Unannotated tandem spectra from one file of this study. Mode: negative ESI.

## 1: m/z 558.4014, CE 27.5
55.0176 1.8; 57.0333 2.2; 59.0124 100.0; 73.0282 3.7;
83.0124 10.7; 91.0390 3.1; 101.0231 2.4; 119.0334 1.5;
157.0504 2.9; 175.0602 6.5; 193.0714 7.0; 281.2487 51.5;
439.3055 8.5; 457.3171 49.2; 458.3187 2.0; 484.3705 1.9;
499.3278 11.8; 537.8585 1.1

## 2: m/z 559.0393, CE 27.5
79.9559 1.9; 96.9349 1.4; 96.9587 100.0; 96.9860 1.1;
285.0406 6.5; 461.0728 2.6

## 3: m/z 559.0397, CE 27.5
79.9559 2.0; 96.9313 1.1; 96.9587 100.0; 96.9834 1.5;
285.0406 5.0; 340.9975 2.1; 461.0725 1.0; 499.0215 1.2

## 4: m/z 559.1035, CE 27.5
93.0330 1.7; 96.9587 27.4; 107.0489 2.0; 109.0281 1.3;
119.0338 3.3; 121.0282 14.6; 136.0153 5.4; 137.0235 1.4;
197.0597 2.5; 199.0763 1.2; 209.0611 1.4; 211.0754 2.5;
213.0917 1.3; 225.0561 3.4; 226.0632 13.9; 227.0707 2.4;
242.0590 1.5; 258.0536 1.6; 278.9580 1.0; 315.1032 1.4;
333.1134 11.0; 419.1833 1.2; 439.1552 100.0; 440.1584 4.9;
461.1328 4.9; 477.1075 1.3; 499.1024 2.6; 559.1057 8.9

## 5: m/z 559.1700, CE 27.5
79.9559 1.5; 82.9527 2.1; 96.9587 100.0; 98.9544 3.9;
99.9245 2.1; 115.9194 1.2; 116.9272 13.6; 226.9650 2.1;
269.0459 1.8; 461.2031 1.3

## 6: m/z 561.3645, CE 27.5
59.0125 11.1; 71.0123 10.8; 72.9915 4.3; 75.0073 14.4;
85.0281 12.3; 87.0072 7.1; 89.0230 3.0; 95.0121 2.4;
99.0072 6.0; 113.0230 14.7; 157.8263 2.3; 175.0238 2.7;
231.0510 2.5; 249.0607 17.0; 267.0734 3.0; 311.2957 66.3;
312.2990 3.3; 319.2992 2.6; 400.0781 2.4; 561.3642 100.0

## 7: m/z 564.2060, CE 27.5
52.0719 2.6; 59.0125 3.2; 70.0283 13.2; 71.0123 10.2;
71.0487 6.3; 96.9585 3.8; 99.0435 4.4; 109.0651 3.0;
116.0705 3.1; 120.0113 6.6; 121.0647 5.6; 129.0553 3.3;
130.0327 7.5; 138.0912 13.0; 146.0811 64.9; 159.1637 3.3;
170.9996 3.2; 217.1192 17.5; 242.0840 17.9; 258.7728 3.7;
264.2971 4.9; 277.1228 80.0; 277.1506 6.2; 401.0294 3.7;
443.1865 100.0; 490.8341 4.4; 539.7121 4.2

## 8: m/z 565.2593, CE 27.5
74.0232 2.1; 82.0284 1.9; 84.0441 2.5; 86.0233 13.3;
88.0390 1.2; 102.9846 1.8; 109.0758 1.1; 120.0112 15.5;
127.0502 3.0; 127.0864 11.4; 128.0341 100.0; 128.0736 1.1;
153.0660 5.7; 171.0766 33.2; 179.0451 1.3; 213.0329 1.5;
215.0669 5.5; 231.0442 8.7; 249.0550 48.3; 315.1958 1.6

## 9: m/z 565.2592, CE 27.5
61.9869 2.8; 65.9713 1.4; 82.0283 2.1; 84.0440 3.0;
86.0234 11.0; 96.9588 2.4; 120.0113 14.2; 127.0502 1.8;
127.0862 10.8; 128.0341 100.0; 153.0657 5.8; 155.0252 1.6;
171.0765 35.1; 179.0448 2.1; 191.9827 1.6; 215.0666 3.8;
231.0440 9.0; 249.0549 50.8; 315.1922 1.7; 367.6825 1.8

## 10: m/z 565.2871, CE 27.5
57.0332 15.7; 59.0124 9.8; 71.0124 6.9; 73.0279 1.1;
83.0126 2.2; 85.0280 2.0; 87.0073 1.3; 89.0227 1.9;
96.9586 2.1; 99.0073 1.3; 99.0439 3.1; 101.0231 8.5;
113.0231 1.0; 125.0239 1.7; 241.1819 2.3; 259.0982 6.2;
259.1915 33.9; 301.2024 1.2; 369.8082 1.0; 402.1204 1.0;
403.2341 7.9; 418.7240 1.0; 421.2445 100.0; 422.2492 2.3;
463.2549 42.6; 464.2587 1.4; 503.2865 9.2; 565.2874 20.8

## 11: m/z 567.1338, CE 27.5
78.9576 10.9; 81.0385 1.0; 96.9682 16.7; 107.0489 2.5;
219.2018 1.1; 298.0167 1.4; 333.0465 1.0; 373.0384 1.1;
385.0398 1.4; 404.0556 2.2; 435.0913 1.4; 463.0850 1.2;
464.0982 2.2; 469.1657 1.1; 473.0769 1.1; 491.0826 2.2;
491.1477 3.2; 492.0897 16.2; 507.1128 100.0; 508.1160 3.8;
510.0995 18.6; 524.0793 13.5; 525.1243 1.1; 539.1058 1.9;
552.1116 1.4; 554.0911 3.9; 567.1328 18.1

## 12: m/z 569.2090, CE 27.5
57.0332 21.7; 59.0125 30.8; 71.0124 32.3; 73.0281 13.2;
83.0126 9.9; 85.0281 11.0; 87.0073 3.5; 89.0230 16.3;
94.9998 2.9; 96.9589 8.7; 99.0075 5.2; 99.0439 13.0;
101.0230 44.6; 113.0233 18.4; 119.0338 8.1; 125.0232 10.3;
137.0234 3.4; 143.0336 5.1; 159.0287 3.7; 161.0445 10.6;
179.0555 4.9; 245.1015 3.0; 263.1139 29.2; 407.1545 8.6;
425.1669 100.0; 467.1771 23.1; 507.2090 3.6; 569.2079 17.9

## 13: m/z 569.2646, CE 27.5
73.0280 6.9; 99.9244 5.3; 116.9272 100.0; 116.9597 1.3;
116.9703 1.1; 117.0180 17.9; 117.9274 1.7

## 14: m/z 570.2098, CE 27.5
108.0441 7.3; 120.0442 100.0; 122.0597 5.1; 138.0550 12.7;
150.0550 32.8; 168.0657 36.1; 213.1029 6.1; 237.1030 21.6;
251.0825 4.9; 253.0983 9.0; 265.0620 9.9; 266.0696 20.9;
280.0846 4.6; 281.0933 75.6; 293.0935 21.5; 313.1198 16.3;
414.1457 4.7; 444.1571 12.2; 462.1679 15.1; 476.1844 15.4;
488.1459 6.2; 494.1938 35.7; 506.1573 15.3; 520.1732 21.6;
526.2194 16.1; 538.1834 46.6; 552.1999 6.7; 570.2090 21.6

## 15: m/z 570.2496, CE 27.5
58.0285 7.5; 74.0233 15.5; 86.0234 8.0; 87.0551 4.6;
96.9586 2.5; 99.0549 15.7; 101.0705 2.4; 102.0548 2.4;
127.0498 3.0; 128.0341 42.5; 135.0557 5.0; 141.0659 4.6;
143.0450 59.9; 145.0605 2.1; 146.0449 5.2; 153.0659 5.3;
160.0065 15.0; 166.0979 3.2; 167.0448 3.8; 167.0815 2.3;
177.0334 5.1; 179.0454 13.3; 210.0876 11.7; 254.0776 18.8;
272.0893 24.5; 288.0663 11.2; 306.0767 100.0; 570.2502 13.3

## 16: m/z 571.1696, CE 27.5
57.0331 1.2; 59.0124 1.8; 79.9559 1.8; 96.9339 1.5;
96.9587 100.0; 96.9862 1.1; 99.0437 1.8; 101.0231 1.3;
125.0231 1.2; 473.2039 2.0

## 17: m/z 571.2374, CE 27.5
57.0332 42.4; 59.0125 36.3; 71.0124 17.2; 73.0281 13.2;
80.9156 10.8; 83.0127 8.1; 89.0231 10.5; 96.9587 9.2;
99.0439 40.2; 101.0232 28.8; 113.0232 16.4; 123.0440 5.1;
125.0231 14.8; 139.0366 10.4; 141.0153 16.1; 153.0160 8.3;
153.0526 9.0; 161.0439 6.0; 181.0478 7.6; 183.0278 12.8;
225.0376 100.0; 255.0488 20.7; 285.0605 14.2; 367.1700 4.8;
409.1831 20.9; 427.1888 5.9; 489.2347 31.7; 571.2452 7.9

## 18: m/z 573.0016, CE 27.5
59.0123 3.2; 65.0017 5.8; 71.0123 2.0; 83.0123 3.1;
85.0280 1.3; 96.9587 5.3; 107.0124 9.4; 113.0229 1.6;
125.0228 1.2; 128.0338 1.3; 151.0026 31.0; 163.9926 3.3;
165.0006 14.4; 230.0041 1.4; 231.0121 2.2; 245.0276 1.4;
255.0299 3.1; 257.0458 2.7; 273.0229 8.6; 283.0252 3.5;
284.0320 3.5; 317.0125 100.0; 318.0164 2.5; 396.9687 12.6;
493.0447 55.1; 494.0478 1.8; 537.2015 1.4; 573.0027 10.8

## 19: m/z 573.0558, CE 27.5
79.9560 2.1; 96.9587 100.0; 96.9838 1.4; 98.9548 1.4;
116.9276 2.6; 284.0327 2.5; 299.0555 2.6; 475.0880 1.2

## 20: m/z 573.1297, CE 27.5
96.9587 50.9; 97.9580 2.0; 98.9546 22.7; 98.9629 4.1;
99.0435 1.0; 99.9244 13.4; 100.9322 4.7; 114.9479 1.6;
115.9195 9.3; 116.8929 1.1; 116.9272 100.0; 117.9272 1.8;
140.9642 1.0; 158.9376 1.3; 182.9744 4.4; 183.9461 1.9;
226.9650 12.9; 537.1079 3.7; 573.1289 34.1

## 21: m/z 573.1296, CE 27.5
59.0122 1.0; 79.9559 1.2; 96.9587 55.0; 97.9581 1.6;
98.9545 34.1; 98.9628 5.8; 99.0435 1.4; 99.9244 14.3;
100.9322 3.8; 114.9480 1.8; 115.9195 9.9; 116.8950 1.2;
116.9272 100.0; 117.9276 2.1; 140.9634 1.0; 156.9591 1.0;
158.9380 1.7; 182.9746 4.4; 226.9649 12.9; 537.1071 4.7;
555.1179 1.8; 573.1288 34.1

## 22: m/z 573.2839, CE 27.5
59.0124 17.8; 61.9869 6.1; 71.0124 2.4; 73.0280 1.2;
85.0286 1.4; 89.0230 2.9; 101.0229 2.8; 154.8250 1.2;
179.0561 1.3; 235.0829 2.3; 250.8571 1.0; 253.0926 15.4;
277.2172 100.0; 277.3367 1.5; 311.7966 1.2; 375.2425 1.1;
460.1270 1.5; 475.1525 4.2; 491.1301 1.4; 513.1123 2.4

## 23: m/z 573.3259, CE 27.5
73.0394 9.7; 84.0439 3.7; 96.9586 5.7; 101.0705 2.3;
109.0393 5.6; 112.0501 2.9; 113.0340 2.5; 125.0338 3.6;
127.0499 15.2; 128.0339 8.5; 129.1019 7.2; 130.0609 35.0;
145.0606 36.2; 174.0875 3.3; 196.1447 20.7; 214.1564 5.5;
225.1370 4.0; 225.1606 4.9; 240.1341 2.5; 243.1467 2.8;
258.1465 3.1; 295.2144 2.5; 309.2292 10.2; 327.2417 14.6;
485.2728 7.7; 529.3000 100.0; 530.2975 4.9; 573.3257 39.2

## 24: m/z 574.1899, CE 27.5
70.0283 4.2; 71.0125 1.4; 71.0487 4.8; 87.0549 2.7;
96.9585 2.3; 99.0438 2.0; 113.0343 4.0; 120.0109 3.4;
130.0322 5.2; 132.0205 9.0; 134.0362 3.8; 146.0811 42.2;
147.0577 1.7; 149.0597 6.4; 160.0155 62.3; 173.0383 3.9;
175.0391 100.0; 192.0659 3.0; 193.0496 3.1; 217.1190 9.8;
218.0824 1.5; 245.0926 2.3; 252.0683 7.7; 277.1229 31.0;
289.0836 1.7; 296.0571 1.6; 453.1701 52.8; 454.1718 1.7

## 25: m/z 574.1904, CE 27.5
70.0284 5.3; 71.0488 3.7; 87.0551 3.4; 96.9586 3.9;
98.0238 1.9; 110.0241 1.6; 113.0341 3.2; 120.0113 1.8;
128.0343 2.2; 130.0320 4.7; 132.0205 7.6; 134.0359 3.9;
146.0811 45.0; 147.0594 2.9; 149.0595 5.1; 160.0155 64.8;
167.0171 2.0; 173.0382 5.0; 175.0392 100.0; 176.0441 1.8;
192.0658 2.5; 193.0501 4.8; 217.1193 12.1; 252.0697 10.8;
277.0919 2.4; 277.1226 37.7; 453.1703 56.3; 454.1718 2.4

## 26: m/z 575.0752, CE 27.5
107.0125 2.4; 117.0333 7.8; 149.0231 3.7; 151.0025 4.2;
225.0553 1.5; 269.0457 100.0; 270.0495 2.2

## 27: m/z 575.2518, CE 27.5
72.9917 12.6; 75.0073 43.7; 83.0488 3.1; 125.0597 3.7;
126.0630 1.1; 169.0496 2.5; 213.0912 1.0; 253.0845 1.2;
254.0884 1.0; 257.0821 1.7; 275.0927 2.7; 276.0958 2.9;
277.0981 1.8; 299.1501 100.0; 300.1538 2.9; 300.9046 1.0

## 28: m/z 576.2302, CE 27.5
57.0332 32.4; 59.0124 27.4; 61.9869 100.0; 71.0125 11.2;
73.0281 14.5; 81.0334 1.5; 83.0128 4.3; 85.0282 1.8;
89.0228 5.6; 96.9590 1.5; 99.0437 42.4; 101.0230 27.7;
113.0231 10.2; 113.0600 1.6; 119.0342 4.1; 123.0440 14.1;
125.0230 21.0; 141.0546 2.6; 143.0345 4.6; 149.0449 4.7;
153.0551 2.6; 161.0445 15.0; 179.0559 4.5; 221.0678 4.1;
263.0777 2.5; 323.0983 7.5; 449.9027 1.6; 513.2338 19.8

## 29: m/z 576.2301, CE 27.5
57.0332 23.8; 59.0124 18.0; 61.9869 100.0; 71.0124 7.7;
73.0281 8.5; 83.0125 2.1; 85.0281 1.4; 89.0229 4.5;
99.0438 30.2; 101.0230 20.1; 113.0231 5.2; 113.0597 1.3;
119.0339 2.3; 123.0439 7.4; 125.0232 13.6; 128.0340 3.1;
131.0341 1.0; 141.0548 1.1; 143.0339 3.2; 149.0446 2.8;
153.0544 1.5; 161.0444 5.9; 179.0554 1.1; 221.0648 2.0;
249.0552 1.8; 513.2341 19.3

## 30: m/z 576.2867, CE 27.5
55.9742 2.1; 57.0274 2.0; 59.0123 5.0; 78.9576 10.8;
128.0344 2.9; 143.0445 3.1; 168.0423 5.0; 224.0704 3.1;
242.0799 8.2; 257.2268 13.2; 277.2167 9.5; 301.2174 100.0;
449.1017 3.3; 502.2906 5.5; 526.2940 55.7; 526.3676 4.6

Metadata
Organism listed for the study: Marchantia polymorpha
MS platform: Q Exactive
Data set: Reference metabolome of Marchantia polymorpha, several tissues, redundant spectra removed
